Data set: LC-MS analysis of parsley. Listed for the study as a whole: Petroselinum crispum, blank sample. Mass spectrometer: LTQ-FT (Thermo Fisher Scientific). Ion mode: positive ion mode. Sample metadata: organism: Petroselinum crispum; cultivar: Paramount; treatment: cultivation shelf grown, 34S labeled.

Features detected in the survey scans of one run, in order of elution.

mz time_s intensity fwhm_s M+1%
559.319 6185 9.0e4 12 -
953.857 6185 3.9e4 21 -
649.430 6185 2.3e4 20 -
391.264 6188 8.7e4 15 -
560.322 6188 5.8e4 75 -
561.377 6188 5.4e4 21 -
522.291 6188 2.2e4 19 -
482.101 6188 2.0e4 17 -
839.160 6193 2.5e4 108 -
999.293 6193 2.0e4 19 -
407.259 6198 1.0e5 15 30
452.316 6198 7.6e4 15 -
517.351 6198 5.9e4 33 -
445.370 6198 2.2e4 15 -
580.401 6201 1.7e5 24 37
486.321 6201 1.2e5 18 27
477.262 6201 1.1e5 36 -
493.235 6201 1.0e5 18 -
501.370 6201 8.4e4 29 -
541.294 6201 6.0e4 14 -
577.411 6201 5.9e4 19 -
518.842 6201 2.6e4 38 -
625.266 6204 1.7e5 14 -
594.418 6204 9.7e4 19 -
608.434 6204 5.1e4 19 -
964.832 6204 5.0e4 38 -
457.351 6207 1.2e5 28 32
601.329 6207 1.1e5 24 41
473.324 6207 4.3e4 28 -
748.641 6207 4.2e4 114 -
526.320 6207 3.2e4 28 -
610.570 6207 2.2e4 47 -
450.271 6207 1.9e4 34 -
576.509 6207 1.8e4 46 -
506.301 6207 1.5e4 43 -
869.549 6212 3.4e4 36 -
561.191 6212 3.3e4 26 -
205.195 6217 1.2e5 22 -
612.646 6217 4.6e4 131 -
1122.364 6217 4.2e4 26 -
310.311 6217 3.6e4 27 -
356.315 6217 3.0e4 33 -
496.280 6217 1.6e4 50 -
455.279 6222 1.5e5 22 24
516.973 6222 5.4e4 226 -
1286.168 6222 3.7e4 32 -
480.283 6222 2.9e4 45 -
613.691 6222 2.4e4 39 -
524.303 6222 2.3e4 63 -
1288.169 6222 1.9e4 22 -
564.867 6222 1.7e4 34 -
704.525 6226 1.0e5 59 45
967.420 6226 4.5e4 94 -
1000.789 6226 2.3e4 30 -
607.255 6229 8.5e4 20 36
1000.295 6229 3.9e4 36 -
605.406 6229 2.8e4 20 -
466.266 6229 1.9e4 25 -
647.405 6232 7.5e4 13 -
619.450 6232 6.7e4 56 -
617.422 6232 5.7e4 36 -
616.409 6232 4.5e4 48 -
615.404 6232 4.0e4 25 -
649.415 6232 2.8e4 18 -
459.326 6234 9.8e4 18 39
1073.300 6234 4.6e4 12 -
999.300 6234 3.5e4 25 -
811.432 6239 4.0e4 64 -
393.280 6239 3.0e4 10 -
668.613 6239 2.8e4 14 -
463.332 6241 1.4e5 16 30
767.546 6241 1.0e5 11 -
988.695 6241 9.4e4 44 71
517.352 6241 3.8e4 14 -
501.377 6241 3.2e4 22 -
919.588 6244 1.2e5 11 68
543.287 6244 6.8e4 17 -
536.374 6244 6.6e4 15 -
550.390 6244 4.7e4 12 -
998.291 6244 3.4e4 36 -
527.314 6247 1.7e5 15 23
832.587 6247 1.5e5 9 54
614.742 6247 5.9e4 65 -
487.322 6247 4.9e4 11 -
395.294 6247 4.3e4 12 -
483.723 6247 3.1e4 63 -
391.263 6251 1.5e5 18 33
517.718 6251 6.4e4 50 -
562.953 6251 5.7e4 70 -
990.707 6251 4.6e4 31 -
363.233 6251 3.4e4 12 -
883.530 6254 1.6e5 15 63
976.690 6254 5.0e4 23 -
562.073 6254 4.5e4 190 -
610.568 6254 4.3e4 42 -
561.192 6254 4.2e4 18 -
413.324 6257 4.3e4 25 -
783.609 6257 2.4e4 33 -
964.708 6259 1.4e5 29 -
984.609 6259 1.1e5 33 42
297.290 6259 5.8e4 19 -
621.545 6259 5.6e4 38 -
643.583 6259 4.0e4 60 -
524.312 6259 1.8e4 24 -
568.549 6262 1.7e5 19 49
256.264 6262 8.9e4 19 -
480.280 6262 2.5e4 23 -
561.378 6265 7.5e4 16 -
976.700 6265 5.8e4 16 -
999.295 6265 3.7e4 21 -
839.164 6265 3.0e4 36 -
1072.322 6268 7.2e4 27 -
445.367 6268 6.8e4 27 31
205.195 6268 6.1e4 18 -
959.668 6268 4.3e4 58 -
878.283 6268 3.1e4 18 -
1382.213 6268 3.1e4 16 -
1001.300 6268 2.6e4 30 -
965.704 6268 2.6e4 30 -
865.270 6270 1.3e5 27 85
1073.301 6270 5.7e4 14 -
962.243 6270 5.3e4 49 -
605.402 6270 3.9e4 12 -
271.188 6273 5.2e4 55 -
673.224 6273 3.5e4 18 -
445.123 6273 2.6e4 24 -
864.267 6275 1.4e5 27 -
871.181 6275 1.3e5 27 74
1074.305 6275 7.7e4 57 -
531.309 6275 5.1e4 10 -
584.422 6278 8.2e4 13 -
1120.599 6278 4.7e4 30 -
371.101 6278 3.0e4 29 -
519.212 6280 5.3e4 39 -
751.507 6280 3.8e4 17 -
1089.332 6280 3.3e4 24 -
518.837 6280 2.9e4 59 -
750.205 6283 5.2e4 65 -
438.335 6283 1.9e4 16 -
409.274 6286 7.1e4 18 -
1095.237 6286 4.7e4 25 -
424.320 6286 3.8e4 32 -
613.692 6286 2.6e4 37 -
1074.317 6289 7.8e4 27 -
967.417 6289 3.8e4 24 -
675.759 6289 3.6e4 22 -
282.279 6293 1.5e5 16 23
1072.311 6293 8.3e4 30 -
1087.318 6293 5.0e4 16 101
516.972 6293 4.4e4 18 -
747.081 6293 3.0e4 15 -
802.640 6293 2.7e4 22 -
575.504 6296 8.5e4 32 49
593.514 6296 6.9e4 24 -
457.352 6296 6.2e4 19 -
1086.322 6296 4.4e4 25 -
337.274 6296 3.6e4 30 -
565.151 6296 3.2e4 57 -
677.024 6296 3.2e4 18 -
561.192 6296 3.1e4 34 -
964.826 6300 5.2e4 21 -
253.085 6312 1.6e4 37 -
